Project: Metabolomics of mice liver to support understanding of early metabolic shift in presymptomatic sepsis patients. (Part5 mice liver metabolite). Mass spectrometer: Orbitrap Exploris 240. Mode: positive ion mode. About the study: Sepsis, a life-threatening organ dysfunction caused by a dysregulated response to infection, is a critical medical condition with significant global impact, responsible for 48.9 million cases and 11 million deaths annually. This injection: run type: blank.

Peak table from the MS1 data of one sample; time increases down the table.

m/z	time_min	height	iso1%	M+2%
285.298	10.51	7.4e4	-	-
361.222	10.51	7.3e4	-	-
314.268	10.52	1.6e5	-	-
114.066	10.52	8.6e4	-	-
144.102	10.52	7.6e4	-	-
479.371	10.52	7.4e4	-	-
608.385	10.52	6.6e4	-	-
288.290	10.52	5.6e4	-	-
689.525	10.53	1.2e5	-	-
220.935	10.53	6.7e4	-	-
127.075	10.53	6.4e4	-	-
131.070	10.53	5.9e4	-	-
245.051	10.53	5.2e4	-	-
84.044	10.54	8.8e4	-	-
472.780	10.54	6.8e4	-	-
645.498	10.55	1.7e5	-	-
144.066	10.55	7.9e4	-	-
557.348	10.55	7.6e4	-	-
103.075	10.56	7.6e4	-	-
129.048	10.56	6.5e4	-	-
528.768	10.56	6.2e4	-	-
241.143	10.56	5.8e4	-	-
515.263	10.57	2.9e5	-	-
493.281	10.57	2.6e5	-	-
279.232	10.57	1.8e5	-	-
505.390	10.57	1.4e5	70	-
531.237	10.57	1.1e5	-	-
391.342	10.57	9.1e4	-	-
564.359	10.57	8.5e4	-	-
413.324	10.57	7.8e4	-	-
119.085	10.57	7.7e4	-	-
253.946	10.57	6.2e4	-	-
250.086	10.58	2.6e5	-	-
149.961	10.58	1.2e5	-	-
331.889	10.58	8.8e4	-	-
258.243	10.58	7.6e4	-	-
369.384	10.58	5.1e4	-	-
379.238	10.60	4.2e5	29	-
557.445	10.60	1.8e5	-	-
362.212	10.60	1.7e5	-	-
241.216	10.60	1.7e5	-	-
384.193	10.60	1.4e5	-	-
213.185	10.60	8.5e4	-	-
511.328	10.60	6.9e4	-	-
760.463	10.60	6.6e4	-	-
326.147	10.60	6.2e4	-	-
246.178	10.60	5.9e4	-	-
467.301	10.60	5.4e4	-	-
572.453	10.61	1.1e5	-	-
457.401	10.61	9.7e4	-	-
463.342	10.61	8.9e4	-	-
771.477	10.62	9.6e4	84	-
619.528	10.62	7.7e4	-	-
337.272	10.62	7.4e4	-	-
399.347	10.62	7.3e4	-	-
230.890	10.62	6.7e4	-	-
291.195	10.62	5.7e4	-	-
188.128	10.63	2.9e5	-	-
352.246	10.63	1.6e5	-	-
210.110	10.63	8.3e4	-	-
297.279	10.63	8.1e4	-	-
237.221	10.63	6.8e4	-	-
246.863	10.63	6.8e4	-	-
422.311	10.63	6.5e4	-	-
285.279	10.63	6.2e4	-	-
285.242	10.64	3.9e5	20	-
173.117	10.64	2.4e5	-	-
469.393	10.64	1.3e5	-	-
189.112	10.64	1.2e5	-	-
135.080	10.64	1.0e5	-	-
187.133	10.64	1.0e5	-	-
341.209	10.64	9.3e4	-	-
111.080	10.64	9.2e4	-	-
215.126	10.64	7.6e4	-	-
237.185	10.64	7.3e4	-	-
67.054	10.64	6.8e4	-	-
295.226	10.64	6.5e4	-	-
749.464	10.65	1.5e5	74	-
142.123	10.65	9.3e4	-	-
361.307	10.65	8.0e4	-	-
477.803	10.66	7.0e4	-	-
776.573	10.67	1.3e5	-	-
363.311	10.67	1.0e5	-	-
579.362	10.67	7.9e4	-	-
135.102	10.67	7.6e4	-	-
163.075	10.67	7.3e4	-	-
287.269	10.67	6.7e4	-	-
318.264	10.67	6.5e4	-	-
380.337	10.68	1.5e5	-	-
470.812	10.68	9.1e4	-	-
431.778	10.68	7.9e4	-	-
127.075	10.68	6.8e4	-	-
732.547	10.70	2.4e5	41	-
727.450	10.70	2.2e5	110	-
261.221	10.70	1.6e5	-	-
457.350	10.70	9.3e4	-	-
135.117	10.70	8.2e4	-	-
559.289	10.70	7.6e4	-	-
253.180	10.71	8.3e4	-	-
624.236	10.71	7.0e4	-	-
